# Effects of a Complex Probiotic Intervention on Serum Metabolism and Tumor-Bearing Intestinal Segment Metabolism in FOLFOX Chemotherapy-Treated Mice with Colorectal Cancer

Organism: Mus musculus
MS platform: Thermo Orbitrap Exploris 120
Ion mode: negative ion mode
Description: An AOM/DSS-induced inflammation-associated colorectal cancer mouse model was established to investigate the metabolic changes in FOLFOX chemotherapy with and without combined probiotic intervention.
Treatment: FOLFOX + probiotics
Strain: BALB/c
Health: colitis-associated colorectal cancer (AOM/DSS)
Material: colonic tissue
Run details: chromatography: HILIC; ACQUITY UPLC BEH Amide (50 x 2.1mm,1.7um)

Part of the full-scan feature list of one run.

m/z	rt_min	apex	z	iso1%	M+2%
409.065	2.91	1.9e5	-	-	-
220.007	2.91	1.7e5	-	-	-
329.027	2.91	1.7e5	-	-	-
468.042	2.91	1.6e5	-	-	-
210.980	2.91	1.6e5	-	-	-
485.049	2.91	1.5e5	-	-	-
314.171	2.91	1.5e5	-	-	-
262.069	2.92	1.5e6	1	11	-
322.077	2.92	8.1e5	-	-	-
265.043	2.92	6.9e5	-	-	-
278.043	2.92	6.3e5	1	13	-
167.020	2.92	6.0e5	-	-	-
338.055	2.92	5.1e5	-	-	-
429.135	2.92	4.8e5	-	-	-
399.095	2.92	3.9e5	-	-	-
443.114	2.92	3.5e5	-	-	-
281.017	2.92	3.3e5	-	-	-
218.022	2.92	3.2e5	-	-	-
202.048	2.92	2.3e5	-	-	-
275.053	2.92	2.2e5	-	-	-
420.057	2.92	1.7e5	-	-	-
300.024	2.92	1.6e5	-	-	-
116.928	2.92	1.6e5	-	-	-
421.077	2.92	1.5e5	-	-	-
315.080	2.92	1.5e5	-	-	-
428.013	2.92	1.5e5	-	-	-
343.098	2.92	1.5e5	-	-	-
219.977	2.94	3.8e5	-	-	-
283.028	2.94	3.6e5	1	19	-
359.013	2.94	2.5e5	-	-	-
203.999	2.94	2.4e5	-	-	-
372.106	2.94	2.0e5	-	-	-
230.114	2.94	1.9e5	-	-	-
174.992	2.94	1.7e5	-	-	-
282.075	2.94	1.7e5	-	-	-
238.049	2.95	1.8e6	-	-	-
111.020	2.95	9.8e5	-	-	-
203.067	2.95	3.6e5	-	-	-
173.056	2.95	3.3e5	-	-	-
310.088	2.95	2.9e5	-	-	-
237.087	2.95	2.7e5	-	-	-
243.061	2.95	1.9e5	-	-	-
316.088	2.95	1.5e5	-	-	-
256.067	2.96	1.5e6	1	18	-
236.004	2.96	1.0e6	1	8	-
244.129	2.96	1.0e6	-	-	-
173.093	2.96	7.1e5	-	-	-
272.044	2.96	6.5e5	-	-	-
226.996	2.96	4.3e5	-	-	-
253.030	2.96	4.2e5	-	-	-
229.082	2.96	4.2e5	-	-	-
318.130	2.96	3.4e5	-	-	-
390.116	2.96	3.4e5	-	-	-
236.051	2.96	3.3e5	-	-	-
199.072	2.96	3.0e5	-	-	-
143.991	2.96	2.8e5	-	-	-
338.070	2.96	2.4e5	-	-	-
188.056	2.96	2.4e5	-	-	-
132.030	2.96	2.0e5	-	-	-
224.067	2.96	1.8e5	-	-	-
215.067	2.96	1.7e5	-	-	-
151.026	2.96	1.5e5	-	-	-
240.035	2.96	1.5e5	-	-	-
72.993	2.97	5.3e5	-	-	-
294.109	2.97	4.9e5	-	-	-
196.060	2.97	3.8e5	-	-	-
215.128	2.97	2.5e5	-	-	-
360.106	2.97	2.5e5	-	-	-
345.177	2.97	2.5e5	-	-	-
128.071	2.97	2.2e5	-	-	-
133.014	2.97	1.7e5	-	-	-
198.088	2.97	1.5e5	-	-	-
283.067	2.98	1.7e6	-	-	-
162.939	2.98	8.7e5	-	-	-
154.036	2.98	4.1e5	-	-	-
452.021	2.98	1.7e5	-	-	-
116.035	2.99	1.8e6	-	-	-
75.008	2.99	1.4e6	-	-	-
350.868	2.99	9.2e5	-	-	-
155.021	2.99	6.9e5	-	-	-
119.035	2.99	6.2e5	-	-	-
448.845	2.99	4.3e5	-	-	-
137.024	2.99	1.9e5	-	-	-
314.979	2.99	1.9e5	-	-	-
154.947	2.99	1.6e5	-	-	-
87.008	3.00	1.5e6	-	-	-
208.072	3.00	9.1e5	-	-	-
119.017	3.00	7.6e5	-	-	-
187.072	3.00	6.6e5	-	-	-
252.065	3.00	6.4e5	-	-	-
99.008	3.00	5.5e5	-	-	-
190.035	3.00	5.0e5	-	-	-
278.087	3.00	4.8e5	-	-	-
307.122	3.00	4.7e5	-	-	-
262.092	3.00	3.6e5	-	-	-
177.040	3.00	3.3e5	-	-	-
148.040	3.00	3.3e5	-	-	-
189.066	3.00	2.9e5	-	-	-
159.029	3.00	2.7e5	-	-	-
310.009	3.00	1.5e5	-	-	-
214.048	3.01	1.1e6	-	-	-
407.985	3.01	5.7e5	-	-	-
505.962	3.01	4.5e5	-	-	-
246.020	3.01	3.7e5	-	-	-
410.001	3.01	2.8e5	-	-	-
835.763	3.03	1.2e6	1	51	31
434.946	3.03	1.0e6	-	-	-
1080.708	3.03	1.0e6	1	23	51
436.905	3.03	1.0e6	-	-	-
787.774	3.03	9.4e5	-	-	-
338.928	3.03	8.2e5	-	-	-
690.806	3.03	6.1e5	-	-	-
336.970	3.03	5.6e5	-	-	-
933.745	3.03	5.3e5	1	61	35
396.978	3.03	5.2e5	1	21	36
494.955	3.03	4.9e5	-	-	-
951.719	3.03	4.5e5	-	-	-
299.002	3.03	4.4e5	-	-	-
630.899	3.03	3.8e5	-	-	-
1000.707	3.03	3.6e5	-	-	-
836.264	3.03	3.5e5	1	65	56
953.214	3.03	3.5e5	-	-	-
649.852	3.03	3.3e5	-	-	-
853.742	3.03	3.2e5	-	-	-
632.858	3.03	3.2e5	-	-	-
412.955	3.03	2.9e5	-	-	-
353.207	3.03	2.7e5	-	-	-
379.224	3.03	2.6e5	-	-	-
438.902	3.03	2.5e5	-	-	-
638.812	3.03	2.2e5	-	-	-
1022.665	3.03	2.1e5	1	82	-
345.213	3.03	2.1e5	-	-	-
1121.147	3.03	2.0e5	2	190	-
496.953	3.03	1.8e5	-	-	-
436.944	3.03	1.8e5	-	-	-
381.239	3.03	1.7e5	-	-	-
639.808	3.03	1.6e5	-	-	-
594.929	3.03	1.6e5	-	-	-
980.738	3.04	1.9e6	1	37	90
454.916	3.04	1.8e6	1	11	-
736.793	3.04	1.5e6	1	68	38
604.863	3.04	1.5e6	1	15	45
552.894	3.04	1.4e6	-	-	-
834.768	3.04	1.1e6	-	-	-
735.797	3.04	9.9e5	-	-	-
452.899	3.04	9.7e5	-	-	-
650.849	3.04	9.3e5	1	18	24
356.939	3.04	9.0e5	-	-	-
940.804	3.04	8.5e5	-	-	-
1078.715	3.04	8.5e5	-	-	-
942.803	3.04	8.1e5	-	-	-
187.001	3.04	7.3e5	-	-	-
953.709	3.04	7.2e5	1	68	52
1002.697	3.04	6.9e5	1	87	72
854.737	3.04	6.6e5	1	82	62
1051.686	3.04	6.5e5	1	74	41
903.726	3.04	6.4e5	-	-	-
885.748	3.04	6.4e5	-	-	-
952.713	3.04	6.1e5	-	-	-
904.720	3.04	6.1e5	1	81	50
983.730	3.04	6.0e5	-	-	-
71.875	3.04	6.0e5	-	-	-
1001.702	3.04	5.8e5	-	-	-
748.847	3.04	5.7e5	-	-	-
932.748	3.04	5.5e5	-	-	-
534.881	3.04	5.5e5	-	-	-
532.923	3.04	5.2e5	-	-	-
786.284	3.04	5.2e5	-	-	-
737.294	3.04	5.2e5	-	-	-
833.773	3.04	5.0e5	-	-	-
1050.691	3.04	4.9e5	-	-	-
1178.683	3.04	4.7e5	-	-	-
1038.779	3.04	4.5e5	-	-	-
1100.677	3.04	4.5e5	1	94	-
688.305	3.04	4.2e5	-	-	-
902.729	3.04	4.1e5	-	-	-
835.270	3.04	4.0e5	-	-	-
510.882	3.04	3.9e5	-	-	-
1120.643	3.04	3.7e5	1	104	72
954.208	3.04	3.7e5	2	133	-
1003.196	3.04	3.4e5	2	177	-
884.259	3.04	3.3e5	1	88	65
904.227	3.04	3.2e5	1	77	78
931.753	3.04	3.1e5	-	-	-
785.287	3.04	3.0e5	-	-	-
687.308	3.04	3.0e5	-	-	-
453.894	3.04	3.0e5	-	-	-
738.286	3.04	2.9e5	1	65	-
1053.183	3.04	2.9e5	2	91	-
1002.202	3.04	2.9e5	-	-	-
1051.190	3.04	2.9e5	-	-	-
97.978	3.04	2.8e5	-	-	-
454.897	3.04	2.8e5	-	-	-
736.299	3.04	2.8e5	-	-	-
377.208	3.04	2.7e5	-	-	-
1118.653	3.04	2.7e5	1	102	-
238.993	3.04	2.5e5	-	-	-
592.931	3.04	2.4e5	-	-	-
412.906	3.04	2.4e5	-	-	-
1180.672	3.04	2.4e5	-	-	-
76.313	3.04	2.4e5	-	-	-
72.097	3.04	2.3e5	-	-	-
132.946	3.04	2.3e5	-	-	-
510.932	3.04	2.3e5	-	-	-
592.831	3.04	2.1e5	-	-	-
171.006	3.04	1.8e5	-	-	-
1140.612	3.04	1.8e5	1	71	-
401.208	3.04	1.8e5	-	-	-
855.237	3.04	1.8e5	-	-	-
534.921	3.04	1.6e5	-	-	-
714.791	3.04	1.5e5	-	-	-
806.249	3.04	1.5e5	-	-	-
550.875	3.05	1.2e6	1	27	47
984.717	3.05	7.9e5	-	-	-
1103.654	3.05	3.1e5	-	-	-
840.752	3.05	2.8e5	-	-	-
856.231	3.05	2.7e5	2	149	-
228.063	3.05	2.7e5	-	-	-
1070.661	3.05	2.6e5	1	97	89
788.269	3.05	2.6e5	-	-	-
804.754	3.05	2.5e5	-	-	-
755.764	3.05	2.4e5	-	-	-
665.803	3.05	2.2e5	-	-	-
689.299	3.05	2.2e5	-	-	-
1084.682	3.05	2.0e5	-	-	-
144.973	3.05	2.0e5	-	-	-
253.092	3.05	2.0e5	-	-	-
240.951	3.05	1.9e5	-	-	-
398.891	3.05	1.8e5	-	-	-
789.751	3.05	1.8e5	-	-	-
355.918	3.05	1.7e5	-	-	-
715.791	3.05	1.6e5	-	-	-
608.860	3.05	1.5e5	-	-	-
922.700	3.05	1.4e5	-	-	-
253.130	3.06	1.4e6	-	-	-
648.850	3.06	1.2e6	-	-	-
219.098	3.06	1.1e6	-	-	-
805.748	3.06	5.3e5	1	67	63
757.754	3.06	4.0e5	-	-	-
756.761	3.06	3.6e5	2	58	-
202.938	3.06	3.4e5	-	-	-
706.776	3.06	3.2e5	-	-	-
708.765	3.06	3.2e5	-	-	-
986.694	3.06	2.9e5	-	-	-
956.682	3.06	2.5e5	-	-	-
170.969	3.06	2.5e5	-	-	-
742.775	3.06	2.3e5	-	-	-
807.242	3.06	2.1e5	2	157	-
172.985	3.06	2.1e5	-	-	-
956.193	3.06	2.0e5	-	-	-
391.151	3.06	1.9e5	-	-	-
1055.655	3.06	1.9e5	-	-	-
666.802	3.06	1.8e5	-	-	-
924.687	3.06	1.8e5	-	-	-
640.802	3.06	1.6e5	-	-	-
204.935	3.06	1.6e5	-	-	-
87.008	3.07	1.4e6	-	-	-
244.093	3.07	1.1e6	-	-	-
119.016	3.07	7.2e5	-	-	-
179.038	3.07	6.6e5	-	-	-
352.211	3.07	4.0e5	-	-	-
440.139	3.07	3.5e5	-	-	-
689.783	3.07	3.3e5	-	-	-
707.771	3.07	2.9e5	-	-	-
659.774	3.07	2.7e5	-	-	-
658.781	3.07	2.6e5	-	-	-
758.746	3.07	2.5e5	-	-	-
824.720	3.07	2.5e5	-	-	-
226.119	3.07	2.4e5	-	-	-
907.697	3.07	2.1e5	-	-	-
657.788	3.07	2.1e5	-	-	-
237.061	3.07	2.0e5	-	-	-
173.056	3.07	1.8e5	-	-	-
142.998	3.07	1.7e5	-	-	-
1006.666	3.07	1.6e5	-	-	-
102.019	3.07	1.6e5	-	-	-
86.024	3.07	1.5e5	-	-	-
147.946	3.07	1.5e5	-	-	-
188.082	3.08	4.1e5	-	-	-
690.776	3.08	2.9e5	-	-	-
134.047	3.08	2.7e5	-	-	-
155.046	3.08	2.1e5	-	-	-
200.032	3.08	2.1e5	-	-	-
759.733	3.08	1.9e5	1	53	-
746.829	3.08	1.6e5	-	-	-
609.791	3.08	1.5e5	-	-	-
102.056	3.09	1.2e6	-	-	-
159.077	3.09	7.8e5	-	-	-
165.040	3.09	5.4e5	-	-	-
154.036	3.09	4.7e5	-	-	-
644.799	3.09	2.9e5	-	-	-
726.744	3.09	2.5e5	1	51	-
709.752	3.09	2.1e5	-	-	-
828.685	3.09	1.5e5	-	-	-
155.021	3.10	9.7e5	-	-	-
158.970	3.10	7.6e5	-	-	-
114.980	3.10	5.2e5	-	-	-
137.996	3.10	2.8e5	-	-	-
660.766	3.10	1.8e5	-	-	-
730.710	3.10	1.4e5	-	-	-
189.087	3.11	7.6e5	-	-	-
546.822	3.11	5.4e5	-	-	-
688.788	3.11	4.4e5	-	-	-
112.985	3.11	2.5e5	-	-	-
548.821	3.11	2.1e5	-	-	-
728.730	3.11	2.0e5	-	-	-
690.788	3.11	2.0e5	-	-	-
117.954	3.11	1.9e5	-	-	-
494.833	3.11	1.8e5	-	-	-
116.959	3.11	1.5e5	-	-	-
233.077	3.13	1.2e6	-	-	-
448.845	3.13	1.0e6	-	-	-
135.029	3.13	6.5e5	-	-	-
492.834	3.13	4.8e5	-	-	-
394.858	3.13	4.2e5	-	-	-
450.843	3.13	3.8e5	-	-	-
628.768	3.13	3.4e5	-	-	-
160.949	3.13	1.7e5	-	-	-
532.790	3.13	1.7e5	-	-	-
630.747	3.13	1.7e5	-	-	-
350.868	3.14	1.9e6	1	6	28
432.814	3.14	7.7e5	1	7	35
530.791	3.14	4.7e5	-	-	-
590.811	3.14	4.4e5	1	57	51
123.902	3.14	3.2e5	-	-	-
181.014	3.14	2.1e5	-	-	-
125.900	3.14	1.5e5	-	-	-
729.719	3.14	1.5e5	-	-	-
304.114	3.15	1.4e6	-	-	-
334.837	3.15	1.3e6	1	5	27
103.003	3.15	4.4e5	-	-	-
296.882	3.15	3.3e5	-	-	-
292.827	3.15	1.6e5	-	-	-
156.005	3.15	1.6e5	-	-	-
252.892	3.16	9.8e5	-	-	-
171.066	3.16	8.4e5	-	-	-
167.021	3.17	1.5e6	-	-	-
236.860	3.17	1.3e6	-	-	-
175.072	3.17	4.9e5	-	-	-
238.858	3.17	2.7e5	-	-	-
254.890	3.17	2.1e5	-	-	-
215.103	3.18	4.2e5	-	-	-
493.830	3.18	2.5e5	-	-	-
161.944	3.18	2.0e5	-	-	-
395.853	3.19	2.8e5	-	-	-
353.843	3.19	2.5e5	-	-	-
451.820	3.19	1.5e5	-	-	-
572.859	3.20	2.3e5	1	14	28
297.876	3.20	1.5e5	-	-	-
159.965	3.22	7.8e5	-	-	-
165.040	3.22	5.3e5	-	-	-
274.104	3.22	3.0e5	-	-	-
515.101	3.22	2.8e5	-	-	-
135.023	3.22	1.8e5	-	-	-
474.882	3.23	3.4e5	1	12	29
163.024	3.23	3.1e5	-	-	-
185.093	3.24	1.8e6	1	9	-
193.985	3.24	4.1e5	-	-	-
264.040	3.24	3.1e5	-	-	-
392.936	3.24	1.9e5	-	-	-
490.913	3.24	1.7e5	-	-	-
294.028	3.25	1.4e6	1	10	-
162.939	3.25	9.4e5	-	-	-
376.905	3.25	5.4e5	1	8	22
432.871	3.25	2.3e5	-	-	-
318.863	3.25	2.0e5	-	-	-
379.879	3.25	1.6e5	-	-	-
128.035	3.26	1.1e6	1	5	-
199.035	3.26	1.1e6	-	-	-
278.928	3.26	8.1e5	-	-	-
334.894	3.26	4.4e5	-	-	-
236.918	3.26	3.9e5	-	-	-
246.013	3.26	3.2e5	-	-	-
243.038	3.26	2.2e5	-	-	-
220.887	3.26	1.8e5	-	-	-
478.982	3.26	1.5e5	-	-	-
254.015	3.27	1.0e6	-	-	-
415.230	3.27	9.4e5	-	-	-
321.082	3.27	6.6e5	-	-	-
360.931	3.27	5.6e5	-	-	-
108.012	3.27	4.6e5	-	-	-
236.004	3.27	3.8e5	-	-	-
230.039	3.27	3.7e5	-	-	-
318.921	3.27	3.1e5	-	-	-
458.908	3.27	3.1e5	-	-	-
376.962	3.27	2.7e5	-	-	-
227.066	3.27	2.1e5	-	-	-
474.939	3.27	2.0e5	-	-	-
416.898	3.27	1.9e5	-	-	-
238.993	3.27	1.8e5	-	-	-
381.006	3.27	1.6e5	-	-	-
262.954	3.29	8.7e5	-	-	-
442.991	3.29	8.2e5	-	-	-
344.957	3.29	8.2e5	-	-	-
426.960	3.29	7.8e5	-	-	-
360.988	3.29	7.5e5	-	-	-
165.019	3.29	4.0e5	1	8	-
130.051	3.29	3.2e5	-	-	-
278.986	3.29	2.5e5	-	-	-
220.944	3.29	2.2e5	-	-	-
